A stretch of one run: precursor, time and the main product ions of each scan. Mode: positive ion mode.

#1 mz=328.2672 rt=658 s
# MZ  Intensity
81.0702  90
83.0858  49
95.0857  100
97.1014  42
109.1014  70
119.0858  29
121.1013  37
123.1169  38
133.1014  34
245.2267  87
263.2372  99
280.2634  66
287.2404  64
328.2633  82

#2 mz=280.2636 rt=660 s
# MZ  Intensity
81.0701  87
83.0857  50
93.0700  25
95.0856  100
97.1013  39
109.1013  65
121.1013  29
123.1169  33
133.1012  35
147.1170  27
161.1327  25
245.2265  66
263.2371  75
280.2627  57

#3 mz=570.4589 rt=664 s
# MZ  Intensity
85.1014  18
87.0442  6
89.0599  100
97.1012  4
117.0911  5
133.0861  53
177.1125  17
223.0637  6
227.2012  28
237.0793  7
271.2638  6
299.0623  7
447.3472  5
553.4299  9

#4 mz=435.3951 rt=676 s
# MZ  Intensity
109.1013  10
119.0858  3
137.0962  4
154.1229  100
171.1495  60
418.3687  3

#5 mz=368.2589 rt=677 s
# MZ  Intensity
224.1074  100
327.2718  34
336.2320  74

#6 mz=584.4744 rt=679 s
# MZ  Intensity
83.0857  4
85.1014  13
89.0599  100
97.1012  3
117.0914  3
133.0861  50
177.1126  18
285.2791  4
329.3058  3
447.3476  4

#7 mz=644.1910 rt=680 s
# MZ  Intensity
91.0577  22
223.0644  16
225.0432  22
227.0224  6
237.0799  11
281.0507  10
283.0310  6
285.0097  22
297.0830  11
299.0616  100
355.0704  78
359.0282  6
371.1012  8
373.0805  8

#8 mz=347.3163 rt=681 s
# MZ  Intensity
85.1014  18
89.0599  100
107.0704  6
133.0861  19
151.0968  31

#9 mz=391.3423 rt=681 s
# MZ  Intensity
81.0704  3
85.1014  17
89.0599  100
107.0705  3
133.0860  43
177.1127  8
195.1229  23
350.2600  7

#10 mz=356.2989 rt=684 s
# MZ  Intensity
81.0702  61
83.0859  38
95.0857  69
97.1014  32
109.1013  56
119.0859  26
123.1171  30
135.1172  28
161.1330  24
273.2577  67
291.2679  100
308.2943  68
339.2723  30
356.2964  40

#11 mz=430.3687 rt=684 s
# MZ  Intensity
81.0703  14
91.0544  8
93.0701  100
95.0856  10
98.0965  11
105.0700  10
107.0859  12
109.1014  9
110.0966  19
133.1013  80
150.1281  14
151.1120  59
168.1386  42
430.3690  47

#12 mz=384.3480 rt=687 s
# MZ  Intensity
81.0701  26
83.0857  38
95.0858  31
97.1013  37
100.0761  13
109.1013  22
111.1169  16
114.0917  13
121.1014  16
135.1168  19
149.1325  22
303.3037  26
321.3164  37
338.3421  100

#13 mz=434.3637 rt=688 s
# MZ  Intensity
81.0701  4
95.0857  17
97.1014  8
99.1170  3
111.1170  26
123.0806  5
140.1072  39
152.1070  8
172.1335  100
172.1694  5
199.1694  4
201.1487  29
402.3367  3
434.3681  48

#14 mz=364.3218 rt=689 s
# MZ  Intensity
82.0654  100
83.0494  20
89.0598  3
95.0856  4
100.0758  45
109.1010  3

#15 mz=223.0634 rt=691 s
# MZ  Intensity
117.0546  26
144.1445  19
223.0641  100

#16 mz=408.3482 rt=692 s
# MZ  Intensity
84.0810  7
112.0759  99
126.0916  17
144.1022  100
144.1385  11

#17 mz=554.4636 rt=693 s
# MZ  Intensity
83.0858  5
85.1013  20
87.0442  5
89.0599  100
97.1011  6
111.1170  5
117.0911  5
133.0862  56
177.1124  15
299.2954  4
327.2025  8
447.3475  4
537.4370  11

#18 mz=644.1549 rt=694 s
# MZ  Intensity
91.0575  80
149.0451  34
167.0556  100
239.0957  15
297.0465  33
299.0614  60
357.0132  16
359.0293  57
371.0664  43
387.0614  40
418.9958  42
475.0043  71
493.0125  19
563.0750  74

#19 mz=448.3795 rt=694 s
# MZ  Intensity
81.0702  4
93.0702  3
95.0856  6
109.1015  10
137.0964  4
154.1229  47
186.1492  100
398.3422  4
416.3538  8
448.3814  38

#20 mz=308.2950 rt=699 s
# MZ  Intensity
81.0702  94
83.0858  57
93.0700  26
95.0857  100
97.1013  43
107.0857  24
109.1014  65
121.1012  34
123.1170  36
133.1017  26
147.1174  26
273.2578  51
291.2686  68
308.2928  29

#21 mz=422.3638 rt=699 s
# MZ  Intensity
81.0701  17
82.0653  4
83.0858  13
98.0966  17
109.0648  4
111.0807  9
126.0915  71
140.1071  17
158.1179  100
158.1531  3

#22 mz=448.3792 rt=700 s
# MZ  Intensity
109.1014  6
154.1228  34
186.1491  100
416.3529  7
448.3815  49

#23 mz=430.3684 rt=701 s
# MZ  Intensity
81.0700  5
91.0542  20
93.0701  32
95.0857  11
107.0855  14
119.0856  76
121.1014  5
131.0854  9
133.1016  5
136.1123  100
149.0963  9
151.1120  32
168.1386  52
398.3429  5

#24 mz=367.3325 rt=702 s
# MZ  Intensity
81.0701  11
93.0702  8
95.0856  10
109.1014  8
135.1172  7
168.1749  4
208.1697  12
225.1967  9
305.2837  8
332.2951  28
333.2794  24
349.3218  59
350.3053  10
367.3343  100

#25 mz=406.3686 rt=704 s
# MZ  Intensity
81.0701  13
93.0700  100
107.0858  13
109.1016  12
110.0964  19
124.1123  19
125.0963  14
133.1014  83
142.1228  25
150.1281  17
151.1120  58
168.1385  56
256.2639  71
365.2870  7

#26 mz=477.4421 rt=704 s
# MZ  Intensity
93.0700  4
133.1013  3
151.1116  4
196.1700  100
213.1964  26
460.4160  4

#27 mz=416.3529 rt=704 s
# MZ  Intensity
81.0702  14
91.0542  7
93.0701  38
95.0856  29
107.0860  7
109.1013  13
110.0966  7
119.0859  34
121.1012  5
134.0967  15
136.1124  28
137.0967  19
154.1229  100
416.3507  87

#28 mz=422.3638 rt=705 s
# MZ  Intensity
81.0701  27
83.0856  13
89.0598  4
95.0855  4
98.0966  24
109.0648  4
111.0804  6
123.1169  4
126.0915  64
140.1067  12
140.1436  18
158.1179  94
158.1541  100
282.2787  4

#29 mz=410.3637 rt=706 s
# MZ  Intensity
95.0856  19
97.1013  10
123.0805  4
140.1071  50
172.1335  100

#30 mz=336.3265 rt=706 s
# MZ  Intensity
81.0704  93
83.0855  56
95.0856  79
97.1014  59
109.1015  62
111.1169  26
121.1015  21
123.1170  19
129.0180  28
143.0345  21
185.0816  54
301.2896  22
319.2997  100
336.3280  21

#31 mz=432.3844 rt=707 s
# MZ  Intensity
81.0701  9
91.0544  7
93.0700  100
98.0966  8
105.0700  8
107.0857  7
109.1013  5
110.0966  21
133.1013  79
150.1280  13
151.1120  53
168.1385  43
282.2791  13
432.3848  16

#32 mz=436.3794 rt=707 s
# MZ  Intensity
95.0857  19
97.1013  9
123.0807  4
140.1072  48
172.1335  100
436.3814  12

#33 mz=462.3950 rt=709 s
# MZ  Intensity
81.0700  4
93.0700  3
111.1168  14
119.0855  3
121.1010  3
168.1385  51
180.1389  3
200.1647  100
430.3695  4
462.4005  52

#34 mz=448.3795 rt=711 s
# MZ  Intensity
81.0701  16
91.0541  4
93.0701  30
107.0857  36
109.0650  10
135.0806  49
141.0912  13
152.1072  43
154.1230  4
167.1073  42
184.1335  100
186.1494  11
282.2797  10
416.3531  3

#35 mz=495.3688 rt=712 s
# MZ  Intensity
81.0701  18
95.0857  20
182.1181  23
285.2570  18
303.2686  65
361.2737  22
363.2902  100
367.2993  24
385.3116  27
399.3260  33
417.3367  18
427.3224  27
445.3316  39
477.3594  39

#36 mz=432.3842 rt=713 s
# MZ  Intensity
93.0701  100
95.0857  9
105.0701  9
107.0856  17
109.1014  17
110.0966  31
121.1015  27
133.1014  92
138.1279  28
150.1282  26
151.1121  78
153.1279  19
168.1389  62
282.2795  20

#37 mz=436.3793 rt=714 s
# MZ  Intensity
81.0701  5
89.0599  3
95.0856  24
97.1013  8
123.0807  3
140.1072  46
172.1335  100
172.1698  48

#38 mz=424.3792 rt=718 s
# MZ  Intensity
95.0856  3
109.1013  11
137.0962  3
154.1229  71
186.1491  100

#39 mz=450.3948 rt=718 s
# MZ  Intensity
95.0857  5
109.1013  13
119.0857  3
137.0963  5
154.1229  68
186.1491  100
418.3683  4

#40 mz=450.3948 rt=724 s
# MZ  Intensity
109.1013  10
137.0963  3
154.1229  59
186.1491  100
418.3686  3

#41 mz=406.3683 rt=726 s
# MZ  Intensity
91.0543  20
93.0700  28
95.0856  3
110.0966  6
119.0857  77
125.0964  3
136.1123  100
138.1280  3
142.1227  4
151.1120  36
168.1385  49
256.2638  9
374.3411  7

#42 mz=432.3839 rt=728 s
# MZ  Intensity
81.0702  4
91.0544  22
93.0700  37
95.0856  5
107.0855  3
109.0650  3
110.0966  5
117.0700  3
119.0857  79
136.1123  100
138.1279  4
151.1120  33
168.1385  43
400.3574  8

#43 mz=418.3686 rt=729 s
# MZ  Intensity
81.0702  4
83.0857  3
91.0544  11
93.0700  40
95.0857  15
109.1014  10
110.0965  6
111.0806  5
119.0857  29
136.1123  25
137.0962  15
154.1229  100
282.2790  8

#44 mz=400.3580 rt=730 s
# MZ  Intensity
91.0544  11
93.0701  10
119.0857  100
136.1123  35

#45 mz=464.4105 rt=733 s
# MZ  Intensity
81.0701  4
119.0857  4
136.1122  5
168.1385  76
200.1647  100
432.3840  7

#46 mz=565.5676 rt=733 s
# MZ  Intensity
281.2953  28
282.2792  97
299.3057  22
309.3264  29
310.3105  100
327.3372  19
565.5656  12

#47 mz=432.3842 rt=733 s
# MZ  Intensity
81.0702  4
91.0544  20
93.0700  36
95.0857  5
107.0857  3
110.0966  5
119.0857  84
136.1123  100
138.1278  4
151.1120  36
168.1386  46
400.3579  7

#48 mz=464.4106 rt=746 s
# MZ  Intensity
81.0701  3
95.0857  19
97.1014  9
123.0809  4
140.1071  50
168.1390  3
172.1335  100
200.2010  15

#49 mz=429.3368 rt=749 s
# MZ  Intensity
95.0857  50
109.1014  48
121.1014  26
123.1171  25
135.1170  30
147.1172  30
149.1329  38
175.1486  26
191.1798  36
203.1796  37
219.1749  100
399.3267  92
411.3262  40
429.3400  62

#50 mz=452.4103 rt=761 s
# MZ  Intensity
109.1013  10
119.0859  3
137.0966  4
154.1228  68
186.1491  100

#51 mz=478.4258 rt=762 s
# MZ  Intensity
95.0856  4
109.1012  13
137.0961  4
154.1228  67
186.1490  100
446.3998  4

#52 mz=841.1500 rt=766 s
# MZ  Intensity
91.0575  19
100.0332  3
167.0560  9
227.2013  21
228.2045  8
510.1680  5
797.9612  5
841.1552  100

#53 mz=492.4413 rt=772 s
# MZ  Intensity
81.0702  4
95.0856  5
196.1698  84
228.1961  100
460.4152  9
492.4460  11

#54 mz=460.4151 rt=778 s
# MZ  Intensity
81.0699  4
91.0543  22
93.0700  36
95.0855  4
110.0965  5
117.0698  4
119.0856  79
136.1122  100
138.1278  4
151.1119  32
168.1385  40
428.3889  7

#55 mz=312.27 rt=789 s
# MZ  Intensity
84.9598  10
174.9000  4
191.9138  4
192.9109  9
209.9257  3
210.9213  3
219.9090  4
220.9056  5
237.9207  3
247.9037  12
248.9006  15
265.9144  10
266.9110  8
312.2683  100

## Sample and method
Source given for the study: environmental samples
Instrument: Q Exactive
Material: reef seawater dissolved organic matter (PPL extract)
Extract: solid-phase extraction (PPL)
Setting: coral reef, Moorea
Data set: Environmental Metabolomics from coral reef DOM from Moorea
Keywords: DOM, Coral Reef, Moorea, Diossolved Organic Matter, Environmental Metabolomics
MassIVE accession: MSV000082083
